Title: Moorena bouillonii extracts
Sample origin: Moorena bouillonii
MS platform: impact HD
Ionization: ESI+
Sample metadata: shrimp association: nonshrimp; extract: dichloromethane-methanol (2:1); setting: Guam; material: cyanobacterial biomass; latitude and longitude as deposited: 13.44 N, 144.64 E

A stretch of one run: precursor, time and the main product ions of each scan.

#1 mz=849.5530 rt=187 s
194.1355 <4>; 222.1327 <69>; 223.1362 <10>; 274.1315 <5>; 324.2186 <2>
335.2239 <100>; 336.2272 <22>; 337.2306 <3>; 515.3208 <1>; 545.3689 <4>
546.3709 <1>; 628.4074 <3>; 629.4106 <1>; 849.5532 <3>

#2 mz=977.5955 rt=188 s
194.1355 <3>; 222.1328 <56>; 223.1359 <8>; 324.2187 <5>; 325.2219 <1>
335.2240 <100>; 336.2271 <22>; 337.2301 <3>; 437.3078 <5>; 438.3110 <1>
545.3682 <5>; 546.3715 <2>; 628.4080 <1>; 658.4547 <2>

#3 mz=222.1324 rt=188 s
58.0289 <8>; 65.0027 <6>; 67.0197 <45>; 69.0366 <4>; 79.0215 <17>
81.0377 <38>; 91.0247 <13>; 93.0400 <26>; 94.0462 <9>; 95.0559 <100>
96.0586 <12>; 107.0579 <12>; 109.0739 <50>; 115.0278 <4>

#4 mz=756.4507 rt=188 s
126.0292 <18>; 142.0623 <7>; 196.1150 <10>; 211.1271 <39>; 274.1314 <7>
324.2184 <100>; 325.2216 <20>; 437.3076 <62>; 438.3111 <18>; 578.3817 <9>
628.4070 <13>; 638.4033 <18>; 639.4063 <6>; 698.4256 <16>

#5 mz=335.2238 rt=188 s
58.0309 <2>; 67.0201 <3>; 81.0378 <4>; 93.0408 <2>; 95.0556 <22>
109.0730 <19>; 114.0651 <2>; 133.0751 <2>; 194.1358 <23>; 195.1386 <2>
222.1324 <100>; 223.1364 <12>; 227.0474 <2>; 335.2271 <2>

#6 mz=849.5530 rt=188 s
194.1350 <4>; 222.1326 <65>; 223.1360 <9>; 274.1312 <5>; 324.2183 <2>
335.2238 <100>; 336.2271 <22>; 337.2306 <3>; 515.3208 <1>; 545.3681 <3>
546.3713 <1>; 628.4070 <3>; 629.4084 <1>; 849.5522 <3>

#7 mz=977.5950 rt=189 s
194.1354 <3>; 222.1327 <57>; 223.1360 <8>; 324.2186 <5>; 325.2216 <1>
335.2239 <100>; 336.2271 <21>; 337.2302 <3>; 437.3073 <5>; 438.3105 <1>
545.3682 <5>; 546.3712 <2>; 628.4077 <1>; 658.4545 <2>

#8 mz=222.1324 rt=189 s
65.0035 <9>; 67.0197 <52>; 79.0211 <11>; 81.0375 <55>; 91.0238 <8>
93.0394 <14>; 94.0455 <12>; 95.0559 <100>; 96.0593 <8>; 105.0414 <7>
107.0573 <10>; 109.0372 <5>; 109.0726 <43>; 141.0547 <9>

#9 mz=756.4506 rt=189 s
126.0294 <18>; 142.0622 <7>; 196.1149 <11>; 211.1270 <42>; 274.1312 <7>
324.2185 <100>; 325.2218 <20>; 437.3073 <67>; 438.3109 <18>; 578.3804 <9>
628.4080 <13>; 638.4043 <20>; 639.4075 <6>; 698.4262 <16>

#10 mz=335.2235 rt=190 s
67.0196 <4>; 81.0371 <4>; 95.0555 <27>; 105.0409 <2>; 107.0573 <3>
109.0731 <23>; 137.0713 <3>; 194.1356 <24>; 195.1387 <3>; 207.0816 <4>
222.1326 <100>; 223.1355 <10>; 296.2470 <3>; 335.2192 <3>

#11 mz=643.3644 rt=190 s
114.0640 <48>; 142.0625 <100>; 143.0652 <8>; 154.1366 <6>; 192.0833 <15>
195.1311 <8>; 196.1146 <13>; 211.1272 <21>; 220.0807 <17>; 255.1572 <19>
324.2186 <57>; 325.2213 <12>; 402.2322 <12>; 515.3200 <18>

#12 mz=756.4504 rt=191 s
126.0289 <21>; 142.0624 <10>; 196.1151 <13>; 211.1271 <47>; 274.1312 <8>
324.2184 <100>; 325.2216 <19>; 437.3067 <60>; 438.3095 <17>; 578.3812 <12>
628.4060 <14>; 638.4037 <22>; 639.4069 <8>; 698.4260 <17>

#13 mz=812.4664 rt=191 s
128.0815 <29>; 156.0796 <100>; 157.0828 <9>; 182.0978 <9>; 208.1156 <13>
213.1429 <31>; 222.1326 <12>; 243.1554 <13>; 290.1460 <17>; 308.1575 <19>
321.2075 <12>; 485.2431 <11>; 570.2983 <22>; 812.4658 <60>

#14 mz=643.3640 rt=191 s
114.0642 <57>; 142.0624 <100>; 143.0645 <10>; 192.0829 <12>; 196.1144 <12>
208.0259 <13>; 211.1266 <20>; 220.0801 <20>; 255.1557 <20>; 324.2180 <62>
325.2194 <11>; 402.2323 <11>; 515.3188 <19>; 640.4103 <11>

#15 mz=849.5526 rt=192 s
100.0828 <3>; 194.1350 <4>; 222.1327 <72>; 223.1360 <10>; 274.1302 <4>
335.2240 <100>; 336.2268 <21>; 337.2294 <2>; 345.2086 <5>; 378.2935 <3>
431.1994 <2>; 535.3235 <3>; 545.3666 <4>; 628.4061 <3>

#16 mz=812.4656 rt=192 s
128.0815 <34>; 156.0796 <100>; 182.0980 <14>; 208.1156 <27>; 213.1425 <26>
222.1323 <15>; 243.1556 <12>; 290.1454 <16>; 308.1568 <21>; 321.2079 <21>
335.2239 <12>; 485.2435 <12>; 570.3000 <20>; 812.4652 <52>

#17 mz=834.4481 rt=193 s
431.1989 <1>; 460.3335 <1>; 535.3226 <6>; 536.3249 <2>; 538.2687 <2>
565.2465 <1>; 610.2955 <1>; 680.3137 <1>; 719.3820 <5>; 720.3868 <2>
721.3858 <1>; 831.4734 <1>; 832.4383 <1>; 834.4482 <100>

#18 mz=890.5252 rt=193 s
100.0827 <34>; 120.0542 <6>; 142.0623 <5>; 248.1504 <19>; 276.1467 <15>
326.2350 <4>; 403.2525 <100>; 404.2560 <29>; 405.2586 <4>; 516.3400 <6>
615.3690 <10>; 616.3708 <4>; 762.4800 <8>; 763.4865 <4>

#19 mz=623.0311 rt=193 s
289.9315 <6>; 331.9440 <10>; 351.9513 <8>; 393.9638 <18>; 413.9716 <12>
415.9665 <10>; 455.9828 <16>; 457.9811 <4>; 475.9901 <18>; 477.9847 <29>
540.0041 <82>; 541.0083 <10>; 558.0160 <27>; 623.0320 <100>

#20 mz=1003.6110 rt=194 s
194.1352 <2>; 222.1327 <44>; 223.1359 <7>; 324.2187 <3>; 335.2239 <100>
336.2271 <21>; 337.2297 <3>; 437.3071 <4>; 545.3685 <6>; 546.3711 <2>
628.4059 <2>; 658.4546 <4>; 659.4571 <2>; 849.5528 <2>

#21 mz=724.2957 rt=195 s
123.0907 <84>; 151.0890 <12>; 154.0638 <28>; 193.1039 <8>; 249.0978 <7>
299.1533 <53>; 300.1564 <11>; 320.1391 <32>; 399.2095 <14>; 416.2012 <10>
470.2499 <100>; 471.2527 <31>; 692.2671 <20>; 693.2708 <7>

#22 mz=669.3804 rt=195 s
114.0638 <41>; 142.0624 <100>; 192.0833 <18>; 195.1305 <9>; 196.1151 <17>
211.1267 <29>; 220.0804 <34>; 236.0580 <14>; 255.1563 <25>; 324.2180 <81>
325.2216 <16>; 402.2316 <22>; 515.3185 <43>; 516.3234 <15>

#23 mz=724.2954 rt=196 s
123.0908 <85>; 124.0944 <9>; 151.0891 <11>; 154.0637 <30>; 193.1036 <8>
299.1531 <55>; 300.1568 <11>; 320.1393 <33>; 399.2103 <14>; 416.2010 <9>
470.2499 <100>; 471.2533 <30>; 692.2683 <18>; 693.2733 <7>

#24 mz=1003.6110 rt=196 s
194.1348 <2>; 222.1326 <46>; 223.1359 <7>; 324.2186 <3>; 335.2240 <100>
336.2270 <20>; 337.2291 <3>; 437.3080 <4>; 545.3689 <6>; 546.3721 <2>
628.4068 <1>; 658.4534 <4>; 659.4575 <2>; 849.5515 <2>

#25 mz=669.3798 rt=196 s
114.0640 <41>; 142.0625 <100>; 192.0835 <19>; 196.1147 <15>; 211.1267 <27>
220.0806 <33>; 236.0585 <25>; 255.1562 <24>; 324.2180 <83>; 325.2219 <19>
401.1828 <16>; 402.2316 <19>; 515.3203 <41>; 516.3246 <14>

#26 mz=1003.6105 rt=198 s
194.1358 <2>; 222.1328 <45>; 223.1358 <7>; 324.2187 <3>; 335.2239 <100>
336.2271 <21>; 337.2293 <2>; 437.3073 <4>; 545.3683 <6>; 546.3723 <2>
628.4034 <2>; 658.4545 <3>; 659.4563 <2>; 849.5557 <2>

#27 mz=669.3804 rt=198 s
114.0646 <43>; 142.0624 <100>; 196.1139 <14>; 211.1275 <27>; 220.0801 <32>
236.0589 <40>; 255.1562 <22>; 324.2181 <76>; 325.2214 <14>; 400.1994 <31>
401.1844 <34>; 402.2327 <22>; 515.3190 <37>; 622.3657 <16>

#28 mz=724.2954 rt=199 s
123.0907 <87>; 124.0941 <10>; 151.0891 <11>; 154.0636 <31>; 193.1037 <10>
299.1532 <57>; 300.1561 <12>; 320.1393 <32>; 399.2102 <14>; 416.2002 <9>
470.2499 <100>; 471.2533 <31>; 692.2684 <19>; 693.2703 <8>

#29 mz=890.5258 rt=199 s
86.0653 <14>; 134.0721 <10>; 248.1502 <15>; 276.1473 <21>; 290.1205 <11>
326.2342 <15>; 389.2370 <100>; 390.2405 <26>; 403.2523 <8>; 487.3252 <11>
502.3247 <38>; 503.3291 <11>; 762.4823 <34>; 763.4868 <17>

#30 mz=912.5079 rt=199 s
486.3544 <1>; 530.3805 <1>; 531.3837 <1>; 535.3207 <1>; 568.3568 <1>
595.3838 <1>; 637.3495 <1>; 910.4739 <1>; 912.5076 <100>

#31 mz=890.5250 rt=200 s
86.0649 <17>; 134.0717 <10>; 248.1501 <15>; 276.1469 <22>; 290.1208 <11>
326.2345 <15>; 343.1924 <8>; 389.2369 <100>; 390.2399 <25>; 487.3247 <12>
502.3250 <38>; 503.3279 <12>; 762.4823 <31>; 763.4863 <15>

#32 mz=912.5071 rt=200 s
530.3782 <1>; 595.3851 <1>; 637.3501 <1>; 912.5071 <100>

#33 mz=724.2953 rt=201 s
123.0907 <94>; 124.0942 <8>; 151.0891 <13>; 154.0641 <30>; 193.1039 <9>
249.0971 <8>; 299.1528 <58>; 300.1570 <11>; 320.1392 <27>; 399.2094 <13>
416.2009 <10>; 470.2500 <100>; 471.2535 <26>; 692.2676 <16>

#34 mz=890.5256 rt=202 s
86.0650 <17>; 134.0715 <12>; 248.1500 <16>; 276.1471 <25>; 290.1200 <11>
326.2347 <15>; 343.1928 <9>; 389.2366 <100>; 390.2398 <25>; 487.3244 <10>
502.3246 <43>; 503.3287 <13>; 762.4821 <32>; 763.4850 <17>

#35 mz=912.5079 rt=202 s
460.2563 <1>; 486.3486 <1>; 530.3798 <1>; 595.3823 <1>; 637.3502 <1>
912.5070 <100>

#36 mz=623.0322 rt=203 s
289.9319 <7>; 331.9448 <11>; 351.9512 <9>; 393.9641 <20>; 413.9709 <13>
415.9666 <11>; 455.9836 <17>; 457.9805 <5>; 475.9894 <19>; 477.9857 <32>
540.0036 <90>; 541.0048 <11>; 558.0150 <31>; 623.0315 <100>

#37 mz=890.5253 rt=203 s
86.0652 <20>; 134.0717 <13>; 248.1503 <18>; 276.1474 <28>; 290.1203 <12>
326.2345 <15>; 343.1933 <9>; 389.2369 <100>; 390.2399 <26>; 487.3244 <12>
502.3250 <46>; 503.3280 <15>; 762.4823 <36>; 763.4856 <18>

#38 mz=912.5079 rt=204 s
335.2220 <1>; 460.2584 <1>; 530.3784 <2>; 531.3809 <1>; 532.3942 <1>
566.3566 <1>; 568.3564 <1>; 595.3824 <1>; 912.5075 <100>

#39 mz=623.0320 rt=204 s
289.9320 <5>; 331.9450 <10>; 351.9506 <6>; 393.9644 <19>; 413.9707 <12>
415.9664 <11>; 455.9841 <16>; 457.9785 <5>; 475.9900 <18>; 477.9856 <31>
540.0037 <78>; 541.0056 <9>; 558.0156 <26>; 623.0321 <100>

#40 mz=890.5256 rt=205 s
86.0650 <16>; 134.0717 <14>; 248.1502 <15>; 276.1472 <32>; 290.1201 <16>
326.2351 <20>; 343.1921 <11>; 389.2367 <100>; 390.2403 <24>; 487.3250 <12>
502.3248 <62>; 503.3285 <22>; 762.4839 <41>; 763.4865 <20>

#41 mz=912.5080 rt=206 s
418.2643 <1>; 460.2558 <2>; 461.2590 <1>; 462.2515 <1>; 502.3473 <1>
530.3752 <1>; 531.3842 <1>; 535.3270 <1>; 536.3182 <1>; 568.3493 <1>
582.3501 <1>; 595.3838 <1>; 910.5541 <1>; 912.5073 <100>

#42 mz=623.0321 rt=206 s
289.9317 <6>; 331.9445 <10>; 351.9518 <6>; 393.9638 <19>; 413.9711 <13>
415.9670 <11>; 455.9824 <17>; 457.9804 <5>; 475.9903 <18>; 477.9855 <32>
540.0040 <86>; 541.0074 <10>; 558.0151 <28>; 623.0319 <100>

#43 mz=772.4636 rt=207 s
308.1755 <9>; 322.1917 <10>; 507.3428 <24>; 508.3452 <7>; 567.3643 <20>
568.3694 <8>; 592.3966 <46>; 593.3999 <17>; 652.4190 <80>; 653.4222 <35>
654.4261 <8>; 712.4417 <82>; 713.4445 <35>; 772.4626 <100>

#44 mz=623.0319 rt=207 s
289.9319 <5>; 331.9451 <8>; 351.9519 <6>; 393.9636 <16>; 413.9704 <11>
415.9659 <10>; 455.9825 <13>; 457.9790 <5>; 475.9897 <16>; 477.9859 <30>
540.0043 <83>; 541.0075 <10>; 558.0159 <26>; 623.0324 <100>

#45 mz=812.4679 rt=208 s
100.0827 <12>; 128.0814 <25>; 156.0796 <100>; 157.0824 <11>; 182.0978 <16>
213.1431 <31>; 243.1556 <7>; 308.1570 <7>; 404.2564 <6>; 485.2444 <6>
570.3002 <12>; 727.4142 <8>; 810.4875 <33>; 812.4688 <42>

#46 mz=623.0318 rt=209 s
289.9310 <5>; 331.9440 <9>; 351.9521 <7>; 393.9648 <18>; 413.9709 <13>
415.9656 <12>; 455.9837 <16>; 457.9800 <5>; 475.9903 <18>; 477.9856 <32>
540.0040 <84>; 541.0065 <10>; 558.0150 <26>; 623.0317 <100>

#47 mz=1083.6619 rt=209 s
213.1059 <1>; 294.1684 <1>; 326.1966 <3>; 327.2000 <2>; 530.3781 <1>
535.3176 <1>; 568.3514 <1>; 582.3534 <1>; 614.3179 <2>; 615.3273 <1>
968.6011 <1>; 1053.6199 <1>; 1081.6479 <5>; 1083.6626 <100>

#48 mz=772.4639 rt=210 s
308.1755 <7>; 322.1901 <6>; 507.3429 <21>; 508.3485 <9>; 567.3642 <18>
568.3702 <8>; 592.3968 <43>; 593.4004 <15>; 652.4184 <80>; 653.4231 <32>
712.4420 <76>; 713.4451 <32>; 714.4482 <9>; 772.4627 <100>

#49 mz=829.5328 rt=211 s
194.1355 <5>; 196.1148 <8>; 222.1325 <100>; 223.1358 <15>; 335.2238 <75>
336.2270 <15>; 337.2300 <2>; 448.3125 <32>; 449.3156 <8>; 561.3996 <20>
562.4021 <7>; 674.4863 <14>; 675.4893 <6>; 829.5234 <9>

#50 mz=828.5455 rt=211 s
194.1353 <6>; 196.1148 <8>; 222.1327 <100>; 223.1360 <15>; 335.2239 <73>
336.2269 <16>; 337.2296 <2>; 340.2505 <2>; 448.3126 <30>; 449.3159 <9>
561.3997 <19>; 562.4033 <7>; 674.4864 <13>; 675.4896 <6>

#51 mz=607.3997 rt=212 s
114.0643 <40>; 115.0668 <4>; 142.0623 <100>; 142.0986 <4>; 143.0657 <7>
196.1148 <16>; 227.1595 <10>; 255.1564 <55>; 256.1593 <10>; 340.2505 <35>
341.2533 <9>; 453.3392 <35>; 454.3420 <11>; 532.3585 <4>

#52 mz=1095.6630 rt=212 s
142.0623 <1>; 213.1070 <2>; 294.1692 <2>; 326.1974 <4>; 327.2031 <1>
530.3820 <2>; 566.3579 <2>; 568.3550 <1>; 850.5265 <1>; 1051.6805 <2>
1081.6488 <2>; 1082.6492 <1>; 1093.6442 <2>; 1095.6627 <100>

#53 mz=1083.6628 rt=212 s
222.1357 <1>; 294.1689 <2>; 326.1992 <2>; 327.2021 <1>; 530.3807 <1>
531.3867 <1>; 562.4064 <1>; 598.3857 <1>; 850.5253 <2>; 851.5273 <1>
1051.6404 <1>; 1080.6660 <1>; 1081.6510 <5>; 1083.6626 <100>

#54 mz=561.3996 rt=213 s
153.1048 <2>; 154.0638 <2>; 172.0762 <2>; 194.1352 <11>; 195.1394 <1>
196.1150 <12>; 197.1183 <2>; 222.1326 <100>; 223.1359 <15>; 335.2238 <33>
336.2275 <8>; 448.3125 <6>; 449.3153 <2>; 561.3990 <4>

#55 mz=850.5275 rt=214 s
222.1326 <1>; 433.7439 <1>; 434.2439 <1>; 850.5278 <100>

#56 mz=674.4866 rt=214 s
142.0622 <2>; 194.1349 <8>; 196.1147 <12>; 222.1324 <100>; 223.1363 <15>
224.1386 <1>; 335.2237 <54>; 336.2268 <12>; 337.2291 <1>; 448.3121 <18>
449.3157 <5>; 453.3385 <1>; 561.3984 <3>; 674.4868 <5>

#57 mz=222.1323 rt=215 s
58.0320 <4>; 65.0049 <3>; 67.0199 <36>; 79.0218 <18>; 81.0381 <42>
91.0241 <13>; 93.0403 <17>; 94.0469 <4>; 95.0556 <100>; 107.0562 <10>
109.0731 <42>; 119.0593 <3>; 128.0365 <6>; 147.0561 <7>

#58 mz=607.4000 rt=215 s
86.0652 <3>; 114.0641 <43>; 115.0675 <3>; 142.0625 <100>; 143.0657 <9>
196.1148 <16>; 227.1596 <11>; 255.1565 <55>; 256.1598 <9>; 340.2505 <37>
341.2534 <7>; 368.2460 <2>; 453.3391 <35>; 454.3427 <10>

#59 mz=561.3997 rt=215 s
95.0555 <1>; 194.1355 <11>; 195.1391 <1>; 196.1147 <12>; 197.1180 <2>
222.1326 <100>; 223.1361 <15>; 224.1389 <1>; 255.1565 <1>; 335.2238 <32>
336.2269 <7>; 448.3125 <5>; 449.3148 <2>; 561.3995 <3>

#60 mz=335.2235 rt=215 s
58.0308 <3>; 67.0200 <3>; 81.0382 <3>; 95.0555 <23>; 109.0730 <18>
110.0760 <2>; 114.0648 <5>; 137.0717 <3>; 142.0629 <2>; 194.1352 <28>
195.1384 <3>; 222.1326 <100>; 223.1359 <13>; 335.2264 <2>
